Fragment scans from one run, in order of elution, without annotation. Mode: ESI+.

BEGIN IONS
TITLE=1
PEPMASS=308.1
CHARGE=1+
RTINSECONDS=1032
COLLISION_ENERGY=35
141.0 100
140.1 68
139.2 19
290.3 7
289.2 5
169.1 4
168.1 4
291.2 3
288.3 3
END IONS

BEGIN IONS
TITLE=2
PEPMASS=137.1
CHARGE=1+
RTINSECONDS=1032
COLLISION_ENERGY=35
90.0 100
120.0 6
95.0 5
119.0 5
91.0 5
81.1 4
109.0 3
END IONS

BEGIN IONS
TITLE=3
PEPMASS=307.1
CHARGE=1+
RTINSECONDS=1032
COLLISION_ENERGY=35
140.1 100
141.1 50
139.1 39
289.2 11
290.2 5
168.0 5
167.1 3
288.4 2
END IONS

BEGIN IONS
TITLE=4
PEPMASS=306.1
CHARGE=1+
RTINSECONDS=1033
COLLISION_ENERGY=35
140.1 100
139.0 84
141.1 32
288.2 18
138.0 15
289.2 9
167.1 5
168.1 4
166.2 3
297.0 3
287.3 3
149.0 2
276.9 2
265.1 2
214.2 2
150.1 2
END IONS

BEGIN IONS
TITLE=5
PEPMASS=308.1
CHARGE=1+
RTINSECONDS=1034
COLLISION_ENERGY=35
141.1 100
140.1 71
139.1 17
290.2 5
169.1 5
168.0 4
289.1 3
291.2 3
END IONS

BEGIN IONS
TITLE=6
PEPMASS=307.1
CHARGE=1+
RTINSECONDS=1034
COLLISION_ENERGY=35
140.1 100
141.1 48
139.1 37
289.1 10
168.2 5
290.3 4
167.0 3
169.2 2
END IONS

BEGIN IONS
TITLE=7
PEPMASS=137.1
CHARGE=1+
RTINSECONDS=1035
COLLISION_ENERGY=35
90.0 100
120.0 6
95.0 5
91.1 5
119.1 4
81.1 3
END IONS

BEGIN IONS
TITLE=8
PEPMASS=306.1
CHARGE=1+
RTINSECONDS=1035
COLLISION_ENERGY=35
140.1 100
139.1 87
141.0 29
288.2 23
138.1 20
167.0 7
289.2 6
168.1 5
296.9 4
287.3 4
261.3 3
243.3 3
306.3 3
264.4 3
125.0 3
263.3 2
290.2 2
277.2 2
126.1 2
260.2 2
END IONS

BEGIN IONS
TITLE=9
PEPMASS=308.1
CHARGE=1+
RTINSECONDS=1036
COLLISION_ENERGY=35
141.0 100
140.1 75
139.1 16
290.3 7
289.3 7
291.2 5
169.1 5
243.2 4
168.1 3
263.2 3
267.1 3
127.1 2
151.2 2
262.2 2
244.3 2
END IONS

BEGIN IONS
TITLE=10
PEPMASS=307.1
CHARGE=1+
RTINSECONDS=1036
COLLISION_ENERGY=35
140.1 100
141.0 43
139.1 37
243.3 16
289.2 13
168.1 5
215.1 5
290.2 4
261.2 2
126.1 2
266.0 2
169.1 2
288.4 2
262.3 2
END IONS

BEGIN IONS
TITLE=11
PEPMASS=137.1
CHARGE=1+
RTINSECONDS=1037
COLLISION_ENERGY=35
90.0 100
120.1 6
119.0 5
95.0 5
91.0 5
109.1 3
81.1 2
END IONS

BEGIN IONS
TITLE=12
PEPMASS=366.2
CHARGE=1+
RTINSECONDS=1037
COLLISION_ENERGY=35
350.2 100
349.3 17
229.2 2
END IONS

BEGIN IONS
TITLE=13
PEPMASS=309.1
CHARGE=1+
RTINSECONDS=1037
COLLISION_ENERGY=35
141.1 100
291.2 21
140.2 6
169.1 5
127.2 4
263.2 4
151.1 3
245.2 3
281.2 3
244.2 3
299.9 3
292.2 2
277.3 2
268.1 2
285.8 2
END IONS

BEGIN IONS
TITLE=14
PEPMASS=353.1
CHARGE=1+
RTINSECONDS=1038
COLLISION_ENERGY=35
335.2 100
336.1 16
334.2 12
329.2 5
311.3 3
231.2 3
END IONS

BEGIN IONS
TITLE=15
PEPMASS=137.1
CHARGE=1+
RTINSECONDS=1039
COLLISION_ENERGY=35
90.0 100
120.0 6
91.0 5
95.0 5
118.9 4
81.1 3
109.1 2
127.8 2
END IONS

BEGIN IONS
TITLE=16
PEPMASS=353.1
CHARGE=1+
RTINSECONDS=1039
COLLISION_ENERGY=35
336.2 100
337.2 13
309.2 8
330.0 5
312.3 3
END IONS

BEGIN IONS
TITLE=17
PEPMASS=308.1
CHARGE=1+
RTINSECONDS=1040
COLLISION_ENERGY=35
141.1 100
140.1 90
244.3 79
290.1 63
216.2 29
126.1 28
243.2 18
127.1 17
262.2 15
266.4 11
267.2 11
263.2 11
291.2 10
293.1 8
215.2 7
278.1 7
308.3 7
272.1 6
248.2 6
280.4 6
299.0 6
284.7 6
END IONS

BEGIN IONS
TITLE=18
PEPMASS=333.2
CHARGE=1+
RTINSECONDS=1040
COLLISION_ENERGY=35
298.0 100
297.1 75
299.0 31
296.4 20
238.1 20
256.1 15
279.3 14
280.2 13
255.0 13
237.1 13
315.2 8
239.1 8
316.2 8
281.1 7
314.3 6
287.1 4
257.2 4
236.5 3
313.5 3
107.0 2
132.1 2
106.1 2
END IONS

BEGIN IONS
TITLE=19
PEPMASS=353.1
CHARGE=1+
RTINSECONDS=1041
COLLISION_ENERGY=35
335.1 100
336.1 15
329.0 12
308.2 9
311.2 8
330.2 4
177.2 3
309.2 2
312.3 2
END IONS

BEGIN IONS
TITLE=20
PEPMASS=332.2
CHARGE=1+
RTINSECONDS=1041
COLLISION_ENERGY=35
297.0 100
237.0 24
279.1 20
296.4 18
255.1 13
314.2 6
254.3 4
287.1 3
END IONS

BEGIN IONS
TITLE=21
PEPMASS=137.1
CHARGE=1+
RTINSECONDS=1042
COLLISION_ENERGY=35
90.0 100
120.0 6
95.0 6
91.0 5
119.0 4
81.1 3
109.0 2
127.9 2
END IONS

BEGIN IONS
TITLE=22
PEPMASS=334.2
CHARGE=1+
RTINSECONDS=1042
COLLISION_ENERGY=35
299.0 100
298.3 20
239.1 19
281.0 19
257.1 14
238.5 6
316.3 3
256.2 3
303.9 3
132.1 2
289.2 2
108.0 2
END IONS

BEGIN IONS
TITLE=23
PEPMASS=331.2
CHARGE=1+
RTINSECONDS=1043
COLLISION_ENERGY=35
297.9 100
296.9 89
298.9 37
238.1 20
237.1 16
280.1 14
279.1 14
256.1 11
255.1 9
239.2 9
281.1 7
257.1 6
132.0 3
314.4 2
254.3 2
316.1 2
107.0 2
303.8 2
END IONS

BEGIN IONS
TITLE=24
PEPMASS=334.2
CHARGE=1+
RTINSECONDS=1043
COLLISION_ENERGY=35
298.9 100
239.1 16
281.1 13
257.0 11
238.4 4
256.3 3
280.5 3
304.2 2
316.4 2
END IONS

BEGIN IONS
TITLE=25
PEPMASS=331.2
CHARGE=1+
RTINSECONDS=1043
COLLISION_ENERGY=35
296.9 100
237.0 20
279.1 17
255.1 11
254.3 2
END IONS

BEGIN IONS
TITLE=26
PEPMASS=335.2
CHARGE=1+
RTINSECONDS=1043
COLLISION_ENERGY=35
300.1 100
299.2 69
240.2 24
305.1 19
282.2 18
258.0 16
317.2 12
304.4 12
290.2 9
239.0 9
281.4 8
257.0 6
291.2 6
298.3 5
289.0 4
108.1 4
133.0 4
230.3 4
316.4 3
275.2 3
273.3 3
271.1 3
END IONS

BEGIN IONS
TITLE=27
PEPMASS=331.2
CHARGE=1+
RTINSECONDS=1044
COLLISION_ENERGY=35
295.9 100
236.0 21
278.0 16
254.1 11
253.5 4
313.3 3
END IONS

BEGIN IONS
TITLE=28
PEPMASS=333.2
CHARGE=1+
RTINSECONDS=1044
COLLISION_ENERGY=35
298.0 100
297.0 80
299.1 38
238.2 20
237.1 14
280.1 13
279.1 12
255.2 12
256.1 11
281.2 9
239.2 9
296.4 9
257.1 6
254.4 3
303.8 3
236.4 3
107.0 3
132.1 2
END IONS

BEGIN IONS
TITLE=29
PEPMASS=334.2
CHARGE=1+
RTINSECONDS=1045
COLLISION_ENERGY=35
299.0 100
298.2 18
281.1 15
239.2 14
257.1 13
238.6 9
303.9 9
256.4 3
280.2 2
END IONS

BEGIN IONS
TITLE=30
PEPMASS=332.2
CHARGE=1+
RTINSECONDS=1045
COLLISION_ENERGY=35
297.0 100
237.0 23
279.2 18
254.9 17
296.4 15
END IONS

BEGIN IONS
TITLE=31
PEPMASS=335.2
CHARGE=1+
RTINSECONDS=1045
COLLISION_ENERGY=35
300.0 100
299.3 44
282.2 20
240.1 19
304.5 18
305.2 16
258.2 14
239.3 7
290.2 7
257.3 5
298.5 5
230.1 5
108.1 5
230.9 5
317.0 4
291.2 4
281.1 4
133.0 3
275.2 2
296.2 2
END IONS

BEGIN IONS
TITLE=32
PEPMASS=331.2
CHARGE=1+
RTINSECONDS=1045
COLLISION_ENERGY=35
295.9 100
236.0 20
278.1 17
254.2 11
253.4 4
313.4 2
END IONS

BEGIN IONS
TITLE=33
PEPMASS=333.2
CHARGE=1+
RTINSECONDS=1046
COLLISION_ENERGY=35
298.0 100
297.1 81
299.1 42
296.5 20
238.1 19
280.1 16
237.1 15
256.1 15
279.0 13
255.1 11
239.0 10
281.2 9
257.1 7
303.4 5
107.1 4
304.2 3
236.4 3
132.1 3
254.2 3
107.9 2
END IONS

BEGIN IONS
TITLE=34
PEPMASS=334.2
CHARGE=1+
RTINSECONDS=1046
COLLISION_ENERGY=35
299.1 100
238.9 26
298.3 21
281.1 18
257.1 14
304.2 7
303.5 5
256.3 4
108.1 2
229.5 2
END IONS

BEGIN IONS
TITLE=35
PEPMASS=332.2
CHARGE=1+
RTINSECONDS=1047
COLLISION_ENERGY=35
297.0 100
237.2 21
296.2 17
255.0 17
279.1 16
236.5 5
278.5 3
254.3 3
END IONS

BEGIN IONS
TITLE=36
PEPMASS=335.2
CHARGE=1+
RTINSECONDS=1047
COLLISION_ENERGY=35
300.0 100
299.2 40
304.8 37
282.2 19
240.2 15
239.6 12
258.0 11
290.3 7
230.3 6
257.2 6
291.2 5
298.3 5
281.1 4
108.1 3
133.0 3
238.5 3
317.2 2
END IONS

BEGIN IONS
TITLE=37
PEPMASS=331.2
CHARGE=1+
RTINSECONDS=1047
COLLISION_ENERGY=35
296.0 100
236.0 24
278.1 19
295.3 13
254.1 11
253.4 3
106.0 2
END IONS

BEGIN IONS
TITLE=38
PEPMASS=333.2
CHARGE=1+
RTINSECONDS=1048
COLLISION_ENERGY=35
298.1 100
297.1 81
299.0 39
238.1 19
237.0 18
296.5 18
280.1 16
256.1 14
255.0 13
279.1 12
239.2 9
281.1 7
303.9 7
257.0 5
107.0 3
132.1 3
108.1 2
302.9 2
105.9 2
295.0 2
END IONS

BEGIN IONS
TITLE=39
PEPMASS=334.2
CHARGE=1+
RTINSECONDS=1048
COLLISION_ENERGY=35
298.9 100
239.1 17
281.1 16
257.2 11
304.2 6
303.5 4
256.5 4
238.2 3
END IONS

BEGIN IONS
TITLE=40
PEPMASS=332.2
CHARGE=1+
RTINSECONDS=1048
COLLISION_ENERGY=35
297.0 100
237.2 15
279.1 13
255.1 12
236.6 6
254.4 3
END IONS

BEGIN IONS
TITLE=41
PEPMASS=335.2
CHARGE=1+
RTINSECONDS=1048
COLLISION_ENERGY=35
300.0 100
299.3 48
240.1 26
282.2 24
305.2 21
304.5 20
258.1 16
290.2 7
230.4 6
257.3 6
291.3 4
239.1 4
281.2 4
108.1 4
133.1 4
298.3 3
317.3 3
295.8 3
256.6 2
END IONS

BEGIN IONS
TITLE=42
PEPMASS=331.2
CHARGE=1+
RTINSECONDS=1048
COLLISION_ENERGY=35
296.0 100
236.1 23
278.1 18
254.0 14
295.2 12
253.3 3
END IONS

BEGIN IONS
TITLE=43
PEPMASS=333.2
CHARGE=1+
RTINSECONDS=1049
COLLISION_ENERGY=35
298.0 100
297.0 93
299.0 43
238.1 18
280.1 13
255.0 13
256.1 13
279.1 12
237.2 12
239.2 10
281.1 8
257.1 7
236.6 5
303.9 5
132.2 3
107.0 2
302.9 2
108.1 2
END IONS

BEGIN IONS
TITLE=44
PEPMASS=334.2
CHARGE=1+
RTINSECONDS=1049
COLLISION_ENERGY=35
299.0 100
239.0 25
298.1 25
281.0 18
257.1 14
303.9 12
256.0 4
108.1 2
END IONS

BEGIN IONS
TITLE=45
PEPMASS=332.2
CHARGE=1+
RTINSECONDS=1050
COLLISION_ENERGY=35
297.0 100
237.2 16
279.3 13
255.0 12
236.6 4
254.3 3
278.6 2
END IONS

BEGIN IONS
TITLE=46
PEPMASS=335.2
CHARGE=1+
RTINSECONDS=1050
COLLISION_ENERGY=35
300.0 100
299.2 43
304.5 20
240.2 20
282.2 19
305.2 15
258.1 13
290.3 9
239.4 7
257.3 6
230.8 5
281.3 5
230.0 5
291.3 4
108.1 4
317.3 3
275.1 3
133.2 3
295.6 3
238.6 2
256.5 2
END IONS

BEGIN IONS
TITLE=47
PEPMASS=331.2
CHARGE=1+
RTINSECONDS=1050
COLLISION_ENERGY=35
296.0 100
236.1 23
278.1 18
254.2 12
295.2 11
253.6 6
313.2 2
END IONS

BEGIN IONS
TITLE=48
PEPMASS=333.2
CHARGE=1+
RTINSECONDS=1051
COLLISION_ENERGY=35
297.0 100
298.0 97
299.1 45
238.1 20
237.1 17
280.1 15
279.1 15
256.1 13
255.1 13
239.1 12
281.1 8
257.1 8
132.1 3
107.0 3
304.2 3
106.1 3
315.1 3
303.5 2
253.9 2
273.2 2
END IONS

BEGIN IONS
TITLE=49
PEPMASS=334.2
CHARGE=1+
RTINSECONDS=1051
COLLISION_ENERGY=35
299.1 100
298.4 53
281.2 23
239.1 23
257.1 18
303.9 9
238.5 9
256.2 4
108.1 3
289.2 2
132.0 2
280.1 2
290.3 2
316.3 2
END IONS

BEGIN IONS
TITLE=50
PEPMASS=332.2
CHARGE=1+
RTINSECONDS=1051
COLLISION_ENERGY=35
296.9 100
237.0 21
279.1 16
254.9 15
END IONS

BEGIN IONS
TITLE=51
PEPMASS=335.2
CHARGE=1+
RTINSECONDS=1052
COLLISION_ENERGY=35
300.0 100
299.3 49
240.1 23
282.1 19
304.5 18
258.1 15
290.3 11
305.2 10
257.2 8
298.4 8
239.0 7
317.2 6
291.2 5
281.3 5
108.0 4
230.4 4
275.1 3
133.1 2
316.4 2
289.2 2
END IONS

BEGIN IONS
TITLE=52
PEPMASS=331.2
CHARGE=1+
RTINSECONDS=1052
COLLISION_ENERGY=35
296.0 100
236.0 21
278.1 17
254.1 14
313.2 4
253.2 2
270.9 2
END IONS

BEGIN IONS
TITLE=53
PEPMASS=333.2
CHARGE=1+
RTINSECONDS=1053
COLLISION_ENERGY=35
297.2 100
298.1 86
299.0 45
296.5 24
238.0 22
237.0 19
280.1 17
256.1 15
255.2 14
279.1 13
239.1 13
281.1 10
257.1 7
254.5 5
316.2 4
315.2 4
107.1 3
108.0 3
132.1 3
314.2 3
303.2 3
287.2 2
END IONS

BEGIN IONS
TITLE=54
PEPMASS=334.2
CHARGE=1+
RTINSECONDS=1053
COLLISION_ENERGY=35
298.9 100
239.1 16
281.0 14
257.1 12
256.3 4
238.4 3
316.2 3
108.1 2
END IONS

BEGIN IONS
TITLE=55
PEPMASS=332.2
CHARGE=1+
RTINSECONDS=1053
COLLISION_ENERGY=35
296.9 100
237.2 18
279.1 17
255.1 13
314.3 5
236.4 3
315.0 3
254.2 3
272.2 2
END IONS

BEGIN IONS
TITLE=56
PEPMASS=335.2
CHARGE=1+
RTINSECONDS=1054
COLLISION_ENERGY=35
300.1 100
299.4 46
240.2 21
282.0 21
258.0 16
317.3 15
304.9 12
290.2 8
239.3 7
318.1 6
291.2 5
108.0 5
193.2 4
289.3 4
133.0 4
257.2 3
275.2 3
309.8 2
316.4 2
END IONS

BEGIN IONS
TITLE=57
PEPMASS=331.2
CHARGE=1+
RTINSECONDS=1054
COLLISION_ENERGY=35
295.9 100
278.1 22
236.0 19
313.2 13
254.1 11
314.3 5
285.1 3
253.3 3
END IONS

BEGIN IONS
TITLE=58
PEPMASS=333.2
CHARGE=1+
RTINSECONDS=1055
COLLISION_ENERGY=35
298.0 100
297.0 72
299.1 39
237.0 19
238.1 17
256.1 14
279.1 14
315.2 11
280.1 11
255.0 10
239.1 10
296.2 10
257.1 8
281.1 8
316.1 6
314.3 5
288.2 4
287.2 3
303.5 3
107.2 2
132.0 2
272.2 2
END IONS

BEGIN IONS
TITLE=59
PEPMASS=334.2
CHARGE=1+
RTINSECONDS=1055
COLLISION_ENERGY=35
299.0 100
256.9 18
281.1 17
239.2 17
298.3 12
316.2 11
238.6 6
317.0 4
289.2 4
303.8 3
108.0 3
318.0 2
END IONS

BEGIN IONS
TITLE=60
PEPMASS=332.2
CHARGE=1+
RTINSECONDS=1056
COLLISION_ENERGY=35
297.1 100
279.0 25
236.9 21
296.5 17
255.2 14
314.3 9
315.0 8
254.6 5
287.2 3
217.0 3
261.3 2
286.2 2
323.0 2
290.3 2
272.2 2
END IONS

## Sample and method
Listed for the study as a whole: Medicago truncatula, blank sample
Acquired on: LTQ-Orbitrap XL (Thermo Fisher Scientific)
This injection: cultivar: Jemalong A17; organism: Medicago truncatula; tissue: shoot; treatment: 13C-labeled
Project: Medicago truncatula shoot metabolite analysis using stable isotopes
